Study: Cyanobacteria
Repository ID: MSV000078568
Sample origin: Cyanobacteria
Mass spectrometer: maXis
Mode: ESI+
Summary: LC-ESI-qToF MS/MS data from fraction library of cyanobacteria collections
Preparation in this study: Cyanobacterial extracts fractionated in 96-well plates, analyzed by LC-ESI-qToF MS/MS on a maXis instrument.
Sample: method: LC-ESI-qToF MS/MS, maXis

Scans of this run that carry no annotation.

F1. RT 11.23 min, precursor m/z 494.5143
m/z;Relative
158.9652;0.19
226.9512;0.78
242.2851;0.21
270.3145;0.21
342.9354;0.13
361.2527;0.14
362.9225;0.42
364.2425;0.15
369.3445;0.14
424.1500;0.12
425.1381;0.18
455.1282;0.12
455.3147;1.00
456.3171;0.21
457.1281;0.17
457.3318;0.12
490.8177;0.14
491.2392;0.16
491.5254;0.38
492.2950;0.38
492.3928;0.13
492.5285;0.52

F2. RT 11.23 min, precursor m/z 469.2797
m/z;Relative
116.0540;0.43
117.0716;0.22
128.1365;0.22
143.8154;0.26
172.1169;1.00
177.8635;0.26
179.1101;0.25
181.0457;0.27
195.9933;0.24
197.9740;0.26
265.9662;0.31
266.9554;0.24
270.0198;0.26
286.0334;0.23
395.2167;0.23
417.1235;0.24
434.4057;0.23
451.2311;0.23
455.3313;0.26
466.3159;0.23
466.5331;0.54
469.2847;0.87

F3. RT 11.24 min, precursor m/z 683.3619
m/z;Relative
149.1124;0.38
186.8905;0.37
192.1105;0.36
226.9520;0.39
234.9105;0.35
262.1210;0.47
268.1661;0.34
312.2983;0.35
336.1897;0.36
343.1293;0.34
347.1299;0.35
363.9312;0.34
447.9056;0.64
470.3503;0.40
473.1115;0.37
496.2655;0.38
560.2662;0.34
587.3677;0.34
640.6578;0.38
652.3534;0.34
680.4467;0.59
681.3878;1.00

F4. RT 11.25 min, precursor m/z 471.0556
m/z;Relative
116.0538;0.09
117.0556;0.09
121.0992;0.09
132.9856;0.12
158.9614;0.09
172.1138;0.40
188.1006;0.11
208.0705;0.09
226.9494;0.13
257.1017;0.08
265.9612;0.22
286.0367;0.15
337.1338;0.13
338.3866;0.08
401.2367;0.08
428.2831;0.09
467.8005;0.09
468.3019;0.09
469.1937;0.10
469.2481;0.15
469.3304;1.00
469.4803;0.09

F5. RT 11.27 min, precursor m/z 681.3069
m/z;Relative
142.9415;0.36
150.1300;0.37
226.9588;1.00
235.1765;0.35
265.1518;0.35
265.9721;0.90
340.9717;0.36
362.9288;0.35
366.2625;0.35
406.9598;0.49
496.6855;0.39
552.4775;0.44
583.8785;0.36
610.9061;0.42
613.3456;0.42
648.4684;0.36
663.4521;0.34
676.8348;0.38
677.3835;0.44
677.4940;0.52
678.4426;0.36
679.5836;0.47

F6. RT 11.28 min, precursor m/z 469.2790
m/z;Relative
129.9874;0.47
172.1190;0.67
173.1143;0.26
226.9483;0.23
265.9606;1.00
329.1424;0.25
336.9398;0.27
368.9604;0.27
395.2190;0.22
399.1881;0.24
425.2881;0.22
427.2774;0.32
435.3209;0.22
451.3581;0.27
462.9563;0.22
466.3228;0.35
466.5354;0.37
466.8122;0.24
467.2716;0.24
467.3098;0.34
467.3775;0.32
467.5377;0.29

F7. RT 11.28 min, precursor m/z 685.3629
m/z;Relative
111.0467;0.15
226.9478;0.11
243.9363;0.09
250.1069;0.08
271.0796;0.09
284.2623;0.08
287.1914;0.08
301.1401;0.08
325.0642;0.09
352.8862;0.09
357.1597;0.08
466.3185;0.08
513.4942;0.10
653.0207;0.09
681.3806;0.16
681.5473;0.09
681.8810;0.15
682.3828;0.16
682.5957;0.11
683.4368;1.00
683.5407;0.17
685.3638;0.09

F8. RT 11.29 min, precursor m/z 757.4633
m/z;Relative
153.0700;0.52
158.9569;0.44
226.9522;1.00
272.9849;0.45
282.9556;0.36
292.1861;0.38
335.2547;0.35
355.2410;0.36
362.9301;0.37
418.2563;0.35
435.3167;0.37
486.9405;0.41
489.3318;0.36
489.8997;0.42
571.4763;0.41
599.4727;0.37
681.3890;0.35
725.4297;0.49
753.6057;0.69
754.6152;0.40
755.4490;0.99
755.8066;0.36

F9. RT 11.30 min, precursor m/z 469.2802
m/z;Relative
99.0824;0.45
116.0530;1.00
116.0858;0.29
117.0545;0.29
129.9878;0.56
158.9613;0.31
211.9482;0.33
220.0916;0.33
226.9493;0.84
243.9397;0.31
311.9333;0.36
334.3288;0.39
337.1411;0.54
382.3235;0.38
405.1353;0.34
427.2869;0.76
466.2780;0.31
466.5370;0.31
466.8300;0.50
467.0998;0.79
467.3097;0.31
469.2764;0.99

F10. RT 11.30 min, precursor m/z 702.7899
m/z;Relative
90.9809;0.11
158.9648;0.21
226.9502;1.00
265.9724;0.17
272.0912;0.11
313.3101;0.12
362.9274;0.16
430.9126;0.46
498.9028;0.38
501.9175;0.12
566.8882;0.24
567.4101;0.12
567.8863;0.13
579.7749;0.12
636.4160;0.13
655.4579;0.13
666.9584;0.11
669.4579;0.15
669.9851;0.13
699.4887;0.14
699.6115;0.17
700.5635;0.18

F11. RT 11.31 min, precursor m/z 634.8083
m/z;Relative
107.9671;0.10
158.9648;0.28
199.1846;0.09
226.9498;1.00
227.9467;0.10
241.0213;0.08
248.2154;0.09
261.2235;0.09
311.2935;0.12
362.9273;0.35
363.9296;0.15
374.2709;0.09
396.2029;0.09
404.9711;0.09
420.8423;0.11
430.9116;0.45
494.8599;0.09
498.9100;0.20
518.6310;0.09
569.3123;0.13
631.4499;0.12
632.4918;0.12

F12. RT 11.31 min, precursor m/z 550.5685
m/z;Relative
129.9901;0.38
130.1623;0.42
137.1404;0.40
158.9678;0.46
188.1004;0.38
238.2403;0.36
254.2955;0.36
268.2951;0.66
276.1552;0.40
278.2824;1.00
279.3017;0.42
284.2913;0.42
319.1321;0.43
383.0980;0.45
392.4221;0.36
466.2671;0.43
481.2599;0.73
492.5453;0.42
530.3499;0.48
534.5237;0.66
536.5626;0.55
548.5865;0.39

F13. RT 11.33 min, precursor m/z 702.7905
m/z;Relative
131.1608;0.09
158.9663;0.16
226.9516;1.00
265.9643;0.12
347.0448;0.10
362.9301;0.26
420.8867;0.09
430.9110;0.33
498.8929;0.12
566.8900;0.56
571.9777;0.09
586.9148;0.09
636.4291;0.10
637.4160;0.10
669.9845;0.10
678.9002;0.09
694.8608;0.09
698.9786;0.12
699.0154;0.09
699.4648;0.13
699.5310;0.09
700.3958;0.11

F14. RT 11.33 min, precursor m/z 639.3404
m/z;Relative
129.9877;0.22
158.9647;0.31
187.1518;0.20
226.9509;0.53
232.9752;0.20
282.3263;0.20
283.2609;0.60
297.0852;0.26
311.2975;0.20
382.2102;0.24
397.0821;0.21
401.9455;0.21
402.3126;0.21
413.2523;0.21
463.2665;0.28
570.3101;0.29
574.5158;0.24
589.9022;0.28
635.9833;0.23
636.9119;0.23
637.3480;1.00
637.4319;0.46

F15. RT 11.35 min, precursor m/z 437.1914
m/z;Relative
135.0007;0.07
175.0387;0.06
211.0628;0.06
232.9786;0.06
259.1152;0.07
284.2914;0.06
301.2253;0.07
304.9661;0.06
315.1568;0.07
320.8583;0.13
321.8569;0.06
325.8562;0.08
327.1756;0.07
348.2360;0.06
365.1208;0.07
371.1652;0.10
371.1978;0.07
374.2688;0.18
434.2901;1.00
435.2223;0.06
435.2917;0.66
435.3815;0.07

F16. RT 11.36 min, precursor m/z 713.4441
m/z;Relative
133.9808;0.29
158.9657;0.29
200.0983;0.29
226.9480;1.00
227.1035;0.34
261.1754;0.31
267.9874;0.37
279.0292;0.33
306.9009;0.31
311.2871;0.30
357.1525;0.33
409.2142;0.30
479.1815;0.34
507.3299;0.29
574.5205;0.36
595.3503;0.33
600.5524;0.30
628.4205;0.37
681.3657;0.56
681.4020;0.34
711.4232;0.76
711.5652;0.37

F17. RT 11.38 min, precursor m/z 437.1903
m/z;Relative
122.1037;0.06
123.0288;0.06
167.0405;0.06
174.1288;0.06
184.8968;0.07
213.2416;0.06
226.9464;0.07
242.9274;0.07
311.2445;0.07
320.8647;0.10
336.8832;0.07
369.1610;0.06
371.1623;0.18
372.1541;0.07
375.2640;0.11
383.2104;0.06
389.3533;0.06
395.2326;0.06
395.2643;0.07
419.2351;0.08
434.2844;1.00
435.2867;0.65

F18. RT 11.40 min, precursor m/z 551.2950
m/z;Relative
130.9876;0.47
136.1100;0.80
226.2494;0.95
226.9565;0.57
254.2863;0.69
255.2859;0.53
281.9375;0.48
282.3188;0.69
296.3031;0.64
298.3399;0.49
338.3492;0.56
344.0158;0.57
362.9072;0.56
365.1734;0.55
413.2117;0.57
464.5131;0.52
469.9189;0.62
481.2656;1.00
534.5332;0.95
548.5914;0.91
548.8486;0.48
549.4220;0.51

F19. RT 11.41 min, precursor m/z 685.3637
m/z;Relative
130.1601;0.10
135.0074;0.10
174.1629;0.13
207.1003;0.11
226.9534;0.35
243.9424;0.10
256.9831;0.14
272.1884;0.10
343.1086;0.10
389.2395;0.09
390.2607;0.10
415.2322;0.11
431.3509;0.09
447.9139;0.11
681.1049;0.11
681.3801;0.10
681.4146;0.11
681.8112;0.10
681.8824;0.35
682.5335;0.09
682.8993;0.09
683.4356;1.00

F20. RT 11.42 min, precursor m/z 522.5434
m/z;Relative
130.1625;0.64
171.0059;0.37
184.8894;0.70
200.9603;0.44
218.9272;0.40
226.9503;0.57
254.2869;0.46
268.3131;0.43
270.2406;0.55
271.2411;0.74
385.1723;0.53
436.4781;0.64
453.1695;0.53
455.3052;0.64
456.3208;1.00
493.5728;0.38
503.3199;0.44
519.3245;0.63
519.8439;0.63
520.4284;0.42
520.5790;0.73
520.8308;0.61

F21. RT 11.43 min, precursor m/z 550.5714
m/z;Relative
130.1602;0.43
254.2775;0.56
264.2485;0.44
269.2982;0.50
283.0548;0.42
298.3454;0.43
338.3789;0.43
398.7375;0.40
441.3047;0.42
464.5204;0.42
466.2136;0.42
481.2643;1.00
508.5381;0.76
518.3229;0.47
519.3970;0.50
534.5473;0.58
546.5911;0.43
547.2891;0.47
547.8058;0.54
548.2297;0.47
548.4852;0.48
548.5898;0.86

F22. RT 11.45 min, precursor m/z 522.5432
m/z;Relative
108.0818;0.34
131.0700;0.27
232.9820;0.28
254.2843;0.65
282.3139;0.66
298.3562;0.30
338.3722;0.30
353.0200;0.28
385.1822;0.27
388.8581;0.39
407.2090;0.29
441.3040;0.49
455.3160;1.00
456.3247;0.47
515.3658;0.29
519.3162;0.36
519.5629;0.35
519.8350;0.70
520.3298;0.41
520.4290;0.43
520.4968;0.48
520.5930;0.59

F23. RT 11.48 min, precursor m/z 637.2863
m/z;Relative
158.9638;0.76
161.0274;0.18
164.9235;0.20
226.9521;1.00
227.9479;0.34
228.9512;0.21
282.3104;0.24
284.2701;0.26
311.2993;0.23
362.9281;0.77
364.9650;0.17
430.9154;0.63
436.4990;0.20
460.9363;0.18
498.9058;0.32
568.4059;0.19
634.1091;0.19
634.4105;0.33
635.3672;0.29
635.4191;0.25
635.4693;0.26
635.5419;0.18

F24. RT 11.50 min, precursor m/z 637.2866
m/z;Relative
90.9787;0.22
136.1097;0.17
158.9609;0.19
203.1854;0.19
226.9518;1.00
227.9539;0.21
228.9623;0.15
282.3199;0.20
300.9893;0.18
312.2942;0.18
362.9264;0.52
430.9162;0.51
498.8986;0.29
499.9048;0.21
567.3938;0.22
569.3118;0.18
608.7592;0.19
621.4204;0.16
634.4147;0.69
634.7172;0.16
635.4063;0.23
635.4445;0.20

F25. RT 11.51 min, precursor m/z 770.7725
m/z;Relative
151.1354;0.10
226.9512;1.00
227.9562;0.09
232.9109;0.11
294.2246;0.12
294.9411;0.12
304.9579;0.09
311.9333;0.10
362.9272;0.48
372.2554;0.09
404.9256;0.11
430.9121;0.34
439.9875;0.10
498.9015;0.39
524.2399;0.09
566.8878;0.24
634.8745;0.30
702.3843;0.09
702.8703;0.12
767.4190;0.11
767.5217;0.09
768.6496;0.12

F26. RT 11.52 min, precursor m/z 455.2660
m/z;Relative
175.0138;0.14
187.0408;0.11
209.1868;0.11
214.9639;0.12
216.9227;0.13
243.9525;0.14
250.9545;0.12
265.9528;0.11
270.3128;0.13
320.9452;0.13
335.0836;0.14
343.1769;0.12
352.2750;0.35
353.2903;0.15
385.1946;0.12
390.2691;0.12
412.3023;0.23
452.5198;1.00
452.7960;0.14
453.2076;0.15
453.2946;0.25
453.5203;0.47

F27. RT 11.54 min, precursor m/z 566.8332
m/z;Relative
115.0753;0.08
158.9652;0.22
226.9500;0.86
227.0298;0.08
269.3094;0.08
287.1444;0.09
294.9397;0.35
295.9426;0.10
321.2409;0.08
362.9266;1.00
363.9267;0.08
364.9338;0.13
367.1395;0.09
430.9122;0.39
431.9142;0.12
520.5820;0.09
532.8553;0.09
546.5144;0.16
563.3846;0.16
564.2825;0.10
564.6049;0.13
564.6445;0.14

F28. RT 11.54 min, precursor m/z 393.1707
m/z;Relative
107.9663;0.26
135.0020;0.38
149.0265;0.35
150.0264;0.21
158.0309;0.26
158.9658;0.30
167.0343;0.34
189.0389;0.22
226.9534;0.21
265.9602;0.21
291.8429;0.21
326.9680;0.28
349.2849;0.22
350.2747;0.23
379.1375;0.20
390.2578;1.00
391.1880;0.17
391.2416;0.26
391.2561;0.25
391.2639;0.42

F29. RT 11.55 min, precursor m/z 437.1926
m/z;Relative
158.0859;0.14
158.1534;0.10
199.0905;0.14
210.1979;0.13
226.9483;0.11
232.9738;0.09
249.1486;0.09
287.1545;0.09
298.3398;0.09
300.9572;0.12
305.1514;0.13
307.2437;0.11
320.8681;0.14
321.8723;0.12
371.1603;0.12
373.1144;0.12
374.2643;0.26
375.2725;0.11
380.2850;0.09
434.2877;1.00
435.2398;0.11
435.2909;0.53

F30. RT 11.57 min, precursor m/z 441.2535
m/z;Relative
189.0153;0.40
218.9204;0.46
222.1142;0.36
280.8721;0.40
302.9564;0.37
316.1523;0.40
341.2088;0.35
371.1614;0.58
373.1232;0.38
373.1770;0.37
381.1907;0.34
398.9702;0.37
402.2754;0.35
438.2462;0.86
438.2820;0.52
438.3112;0.43
438.5043;0.72
439.2449;1.00
439.2817;0.41
439.3291;0.57
439.4658;0.39
439.5078;0.42

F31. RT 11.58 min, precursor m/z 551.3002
m/z;Relative
123.1079;0.25
130.1628;0.29
155.0914;0.22
158.9599;0.22
171.0650;0.25
215.0607;0.21
226.9546;0.23
254.2814;0.45
256.2653;0.22
269.3004;0.22
282.3180;0.34
283.3282;0.24
373.7191;0.27
436.8795;0.21
445.2654;0.24
481.2577;1.00
481.3027;0.31
482.8228;0.29
509.5542;0.50
519.2996;0.22
549.3786;0.27
549.4905;0.24

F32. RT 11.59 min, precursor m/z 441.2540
m/z;Relative
172.1230;0.25
214.1193;0.31
215.0927;0.24
226.9525;0.46
243.0073;0.26
268.3054;0.41
295.1943;0.28
311.3032;0.29
315.1501;0.31
354.1326;0.20
358.9939;0.26
371.1682;0.27
372.1610;0.29
399.2544;0.21
438.2394;0.15
438.5052;0.44
439.1623;0.21
439.2302;0.26
439.2854;0.19
439.5050;1.00

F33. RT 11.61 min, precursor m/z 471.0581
m/z;Relative
107.9626;0.16
116.0529;0.27
130.1553;0.14
172.1148;0.54
198.0091;0.14
200.9503;0.18
232.9777;0.16
254.2882;0.15
265.9626;0.52
268.9657;0.18
270.9827;0.25
286.0312;0.21
307.2240;0.15
336.9264;0.14
344.7535;0.14
349.1970;0.14
400.2153;0.14
431.9535;0.14
468.3057;0.25
468.5087;0.15
469.3286;1.00
469.3840;0.25

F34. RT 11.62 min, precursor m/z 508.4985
m/z;Relative
142.1593;0.35
185.8960;0.35
226.9498;0.51
256.2629;0.57
285.3030;0.41
315.2051;0.38
371.1587;0.46
437.2352;0.54
439.2367;0.51
441.2957;1.00
442.2946;0.56
443.3241;0.43
469.3265;0.95
470.3235;0.57
471.1268;0.35
474.3144;0.39
475.8799;0.39
499.3472;0.41
505.3640;0.41
506.3090;0.57
506.4321;0.37
506.5558;0.63

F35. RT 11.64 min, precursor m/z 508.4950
m/z;Relative
102.0891;0.35
135.0003;0.34
238.2520;0.26
256.2659;0.69
256.3008;0.29
257.2714;0.49
284.3013;0.43
303.9933;0.27
325.0729;0.29
357.3907;0.30
371.1619;0.44
376.0658;0.27
381.1992;0.32
437.2358;0.51
438.2537;0.34
439.1580;0.28
441.2971;1.00
442.3066;0.67
469.3219;0.40
471.1096;0.49
505.3304;0.29
506.5527;0.49

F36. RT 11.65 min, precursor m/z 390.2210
m/z;Relative
109.9543;0.65
131.0832;0.74
135.0396;0.78
166.0903;0.60
184.8870;0.65
221.1017;0.55
255.0633;0.68
261.1265;0.62
283.1580;0.74
299.0599;0.86
320.9537;0.57
321.8704;0.74
329.1606;0.82
361.2117;0.49
363.1495;0.63
388.2378;1.00

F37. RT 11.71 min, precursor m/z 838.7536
m/z;Relative
132.9808;0.11
158.9635;0.22
226.9525;1.00
294.9356;0.16
329.2513;0.10
383.2495;0.10
409.3224;0.11
419.1458;0.10
430.9110;0.12
464.9339;0.10
498.9099;0.17
533.2675;0.12
535.2817;0.10
559.3533;0.12
566.8904;0.34
567.8804;0.15
634.8836;0.15
702.8712;0.23
703.8823;0.16
771.4829;0.14
835.2258;0.13
837.0184;0.12

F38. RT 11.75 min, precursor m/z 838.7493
m/z;Relative
129.9971;0.11
135.1188;0.12
158.9618;0.20
226.9522;1.00
227.9579;0.10
237.1119;0.11
350.2889;0.13
362.9306;0.25
371.2599;0.11
430.9146;0.17
456.8454;0.10
487.9365;0.11
527.4178;0.10
566.8884;0.41
634.8828;0.34
702.8542;0.18
703.8519;0.14
770.8539;0.17
771.4869;0.25
772.4872;0.11
831.0530;0.11
838.7412;0.11

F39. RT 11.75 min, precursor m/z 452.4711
m/z;Relative
130.1627;0.96
181.9523;0.91
184.8920;0.62
208.9842;0.71
216.9245;0.73
243.9308;0.71
256.2922;0.66
261.1371;0.71
280.1573;0.70
300.9626;0.54
315.1502;1.00
317.9289;1.00
320.8622;0.66
383.2972;0.71
385.2160;0.80
387.2453;0.73
389.1740;0.73
405.3682;0.77
432.4313;0.79
450.2061;0.68
450.3283;0.71

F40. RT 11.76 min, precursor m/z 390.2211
m/z;Relative
106.0184;0.58
107.9652;0.54
149.0237;1.00
173.1122;0.46
184.8906;0.95
222.1125;0.60
226.9569;0.45
235.1613;0.49
256.9615;0.49
287.1537;0.43
325.1630;0.61
350.9893;0.57
373.2253;0.45
387.1923;0.43
387.2727;0.71
388.1189;0.48
388.1659;0.70
388.2112;0.39
388.3933;0.71

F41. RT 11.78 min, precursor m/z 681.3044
m/z;Relative
149.0471;0.84
217.1118;0.54
226.9523;0.76
227.1454;0.46
238.7811;0.46
243.9491;0.49
297.2794;0.74
309.9757;0.46
357.0757;0.53
360.0330;0.46
370.3361;0.46
430.9220;0.66
476.0075;0.53
477.0063;0.45
524.8205;0.48
552.3414;0.75
609.7535;0.46
615.3545;0.55
615.8239;0.46
625.4515;0.55
679.4665;1.00
679.5751;0.50

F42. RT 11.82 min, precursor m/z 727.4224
m/z;Relative
161.1307;0.25
202.9960;0.38
226.9477;0.28
270.9755;0.29
312.2212;0.28
346.1818;0.25
362.9207;0.25
373.2582;0.39
373.3473;0.25
389.2397;0.26
408.2645;0.26
430.9201;0.27
449.3569;0.25
455.3502;0.32
637.3288;0.28
659.3290;0.31
685.4311;1.00
686.4310;0.54
723.4698;0.26
724.8350;0.33
725.4023;0.44
725.9003;0.49

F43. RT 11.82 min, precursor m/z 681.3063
m/z;Relative
148.0624;0.29
150.1248;0.26
151.1309;0.37
157.1477;0.34
172.1132;0.35
173.0795;0.26
226.9519;1.00
243.9457;0.29
311.2821;0.26
355.0892;0.28
441.2833;0.27
474.9283;0.44
545.9442;0.26
615.3219;0.31
616.3242;0.28
638.4243;0.34
664.4608;0.30
677.4750;0.37
677.5376;0.34
678.3903;0.36
678.4871;0.43
679.4646;0.28

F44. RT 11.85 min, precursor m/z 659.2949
m/z;Relative
97.1019;0.29
150.1277;1.00
150.1541;0.34
158.9689;0.29
226.9465;0.27
300.9638;0.31
304.2694;0.46
329.0816;0.29
333.2804;0.25
351.2866;0.28
362.9202;0.51
376.2012;0.25
454.8986;0.26
461.2090;0.29
525.2700;0.28
590.5691;0.28
591.5752;0.27
593.8130;0.25
595.3654;0.25
615.5715;0.33
646.5229;0.27
657.4890;0.37

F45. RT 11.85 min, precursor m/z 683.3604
m/z;Relative
174.0842;0.25
188.0647;0.26
221.0921;0.23
226.9522;0.26
252.2056;0.25
265.1772;0.24
283.2788;0.25
360.0212;0.24
362.9271;0.39
371.1592;0.25
372.2551;0.24
373.2839;0.26
400.9768;0.24
401.9335;0.25
447.9081;0.42
513.9425;0.25
543.8601;0.23
638.3235;0.25
669.3953;0.24
679.6105;0.27
680.4336;0.29
681.3704;1.00

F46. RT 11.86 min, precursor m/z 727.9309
m/z;Relative
150.1321;0.29
173.1196;0.32
226.9529;0.66
249.1501;0.36
265.9553;0.48
266.9621;0.33
270.9787;0.35
311.1779;0.40
373.2567;0.55
566.5283;0.30
589.8683;0.35
592.8001;0.35
615.3365;0.42
642.4318;0.29
666.4336;0.33
685.4330;0.91
686.4418;0.39
687.4541;0.31
695.4378;0.39
725.3967;1.00
725.4396;0.36
726.3926;0.97

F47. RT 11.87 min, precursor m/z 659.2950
m/z;Relative
48.9648;0.49
150.1281;0.93
151.1294;0.95
204.1000;0.62
210.9265;0.57
214.1664;0.53
226.9497;0.80
256.9543;0.47
265.9572;0.69
303.2663;1.00
304.2731;0.69
305.2852;0.73
333.2776;0.48
334.2760;0.71
375.1945;0.45
390.2685;0.53
524.8471;0.51
525.2708;0.56
581.3942;0.50
590.2449;0.48
642.4970;0.48
657.6641;0.48

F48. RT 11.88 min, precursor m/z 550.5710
m/z;Relative
130.1578;0.14
137.1168;0.08
188.1001;0.10
226.2556;0.08
226.9561;0.08
242.2827;0.09
254.2826;0.12
256.2627;0.09
268.2976;0.09
269.3084;0.09
298.3420;0.12
471.0926;0.08
481.2555;0.18
482.2908;0.09
492.5558;0.09
503.4421;0.08
504.2639;0.09
508.5458;1.00
508.6195;0.10
509.5484;0.25
516.3309;0.08
547.5866;0.10

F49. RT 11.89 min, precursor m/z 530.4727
m/z;Relative
122.0953;0.89
158.9612;0.76
215.1203;0.41
226.9536;1.00
243.9525;0.91
247.0949;0.44
276.0829;0.44
284.2616;0.50
310.3090;0.44
347.1310;0.45
363.1622;0.44
376.2447;0.43
396.9245;0.51
407.0002;0.45
461.1931;0.53
497.3333;0.44
498.3099;0.50
521.3766;0.43
521.8719;0.43
526.8423;0.45
527.2762;0.47
528.4404;0.46

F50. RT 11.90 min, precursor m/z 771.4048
m/z;Relative
108.0842;0.10
138.0321;0.13
150.1325;0.12
158.9639;0.27
226.9507;1.00
265.9547;0.15
297.0002;0.10
344.2567;0.11
362.9242;0.16
430.9127;0.31
486.2327;0.12
498.8934;0.37
499.9323;0.12
515.9258;0.10
566.8910;0.33
634.8757;0.22
636.4213;0.13
672.3395;0.11
703.8833;0.12
753.6558;0.13
754.6696;0.15
767.9411;0.12

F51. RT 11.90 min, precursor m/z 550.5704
m/z;Relative
150.1301;0.06
158.9640;0.06
226.9599;0.11
265.9625;0.06
268.2983;0.20
269.2954;0.09
270.3200;0.06
282.3109;0.13
284.3000;0.06
287.1031;0.07
297.1168;0.06
298.3527;0.08
314.3459;0.06
348.2736;0.06
348.9905;0.06
465.5218;0.11
481.2608;0.09
508.5439;1.00
509.5456;0.26
543.8975;0.06
547.2712;0.06
548.5900;0.11

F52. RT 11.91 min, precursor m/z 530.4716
m/z;Relative
158.9661;0.27
226.9518;1.00
243.9420;0.17
261.1310;0.13
265.8169;0.12
298.3119;0.13
313.1124;0.13
329.2525;0.12
332.1408;0.12
336.2532;0.13
355.2143;0.13
362.9241;0.13
388.8998;0.13
413.9903;0.13
464.1552;0.14
496.3450;0.13
497.8133;0.13
527.3900;0.16
527.4185;0.15
527.5627;0.14
528.4234;0.16
528.5446;0.24

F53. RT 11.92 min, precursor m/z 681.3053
m/z;Relative
149.1009;0.61
173.0777;1.00
226.9510;0.75
227.9834;0.53
258.9302;0.48
271.9796;0.63
282.9854;0.50
283.2666;0.47
296.0653;0.50
362.9221;0.57
372.2454;0.81
376.2568;0.62
430.9238;0.55
447.9131;0.52
453.3783;0.56
542.9452;0.50
548.9069;0.48
602.9307;0.48
611.3873;0.69
644.4481;0.51
674.8913;0.50
678.4792;0.54

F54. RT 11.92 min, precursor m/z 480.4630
m/z;Relative
158.1525;0.19
158.9692;0.18
173.1229;0.20
189.0927;0.19
191.1860;0.21
226.9542;0.31
226.9782;0.24
243.9466;0.33
256.2627;0.45
274.9439;0.28
286.3084;0.23
337.1385;0.26
350.1814;0.26
363.9328;0.19
373.1527;0.22
390.1799;0.18
395.1276;0.21
441.1889;0.19
441.3000;1.00
442.2993;0.28
461.2451;0.22
478.2838;0.20

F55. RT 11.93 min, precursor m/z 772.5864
m/z;Relative
129.9882;0.11
203.0449;0.11
226.9520;1.00
227.9534;0.23
278.9967;0.10
294.9380;0.21
315.1577;0.10
350.2633;0.10
362.9226;0.19
391.2733;0.10
430.9143;0.32
498.8997;0.24
516.4238;0.13
566.8951;0.18
634.8878;0.13
702.8632;0.10
702.8764;0.18
714.4080;0.11
769.4203;0.13
770.5867;0.16
770.6737;0.14
770.8391;0.12

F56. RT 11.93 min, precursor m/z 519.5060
m/z;Relative
131.1613;0.43
136.1222;0.56
150.1279;0.46
159.1123;0.47
258.1944;0.48
262.1673;0.41
265.9596;0.44
268.3033;0.51
270.3070;0.41
271.3101;0.51
294.1104;0.46
294.9572;0.53
298.3531;0.46
377.1449;0.42
382.9940;0.43
385.1725;0.55
441.2892;0.46
471.2762;0.44
485.2890;0.50
503.3239;0.63
507.9364;0.46
517.3731;1.00

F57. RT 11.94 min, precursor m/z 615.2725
m/z;Relative
108.0819;0.52
137.1031;0.21
173.0896;0.25
226.9541;0.25
239.0957;0.24
255.2270;0.41
355.2635;0.23
412.2601;0.23
419.2986;0.25
447.9221;0.23
476.3133;0.23
500.2406;0.23
504.9774;0.24
510.0961;0.22
512.8453;0.26
540.8547;0.25
594.3301;0.22
611.8948;0.25
612.9163;0.29
613.3426;1.00
613.4863;0.24
613.5712;0.44

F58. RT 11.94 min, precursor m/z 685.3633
m/z;Relative
226.9546;0.20
243.9438;0.10
272.1965;0.09
283.2602;0.14
300.0570;0.09
306.8637;0.11
362.9259;0.12
379.9206;0.17
491.4113;0.10
494.1186;0.09
536.4449;0.10
585.5113;0.11
596.4808;0.12
614.3503;0.10
615.3645;0.16
648.9214;0.10
660.4669;0.10
667.7320;0.11
681.8733;0.29
682.5283;0.13
682.8818;0.18
683.4337;1.00

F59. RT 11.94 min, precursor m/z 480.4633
m/z;Relative
140.0311;0.16
149.0258;0.17
171.0066;0.19
188.1066;0.22
232.1330;0.23
240.2785;0.19
244.9579;0.26
256.2633;0.38
257.2660;0.20
257.7441;0.17
278.1171;0.22
284.2891;0.24
285.2997;0.17
342.0463;0.19
403.3209;0.20
413.2746;0.18
414.9508;0.18
441.2960;1.00
443.3032;0.17
446.2773;0.20
476.5347;0.18
478.4607;0.19

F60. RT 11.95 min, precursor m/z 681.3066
m/z;Relative
128.0719;0.34
226.9517;1.00
311.3340;0.35
311.9416;0.33
353.3012;0.33
362.9433;0.49
373.2597;0.50
430.9567;0.37
435.4040;0.35
542.9296;0.44
593.2829;0.47
615.3398;0.40
627.3362;0.40
631.4990;0.38
639.4492;0.35
657.4333;0.51
677.3715;0.37
678.3732;0.37
678.4456;0.56
678.4943;0.41
679.4351;0.67
679.5749;0.49

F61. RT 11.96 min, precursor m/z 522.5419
m/z;Relative
108.0853;0.24
109.1054;0.25
173.0810;0.36
181.9525;0.18
218.9190;0.18
226.9443;0.32
270.3204;0.81
282.3166;0.32
313.1089;0.22
315.2107;0.25
385.9104;0.20
455.3198;0.36
474.3044;0.22
480.5107;0.93
485.7860;0.19
490.8287;0.19
492.5714;0.38
509.3857;0.22
519.3277;0.23
519.5587;1.00
520.5670;0.53
520.8039;0.18

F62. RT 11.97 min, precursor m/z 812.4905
m/z;Relative
107.1030;0.03
135.1031;0.05
150.1287;1.00
151.1340;0.08
173.1150;0.03
209.2003;0.03
226.9519;0.08
266.9664;0.03
270.9834;0.03
305.1752;0.05
362.9265;0.11
379.9320;0.03
420.8925;0.05
434.2750;0.03
576.3755;0.03
594.0190;0.03
634.8718;0.03
647.5342;0.03
673.8818;0.03
741.8627;0.04
810.6499;0.04
812.4939;0.04

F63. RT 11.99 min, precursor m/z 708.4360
m/z;Relative
158.9615;0.10
226.9515;0.11
363.1672;0.06
401.9427;0.06
436.9484;0.06
439.1992;0.36
440.2089;0.14
453.2524;0.05
495.2632;1.00
496.2670;0.54
497.2706;0.09
551.3245;0.67
552.3321;0.39
607.3908;0.22
608.3926;0.12
609.3825;0.06
663.4490;0.89
664.4504;0.44
665.4540;0.10
704.3954;0.06
705.5153;0.06
706.4642;0.06
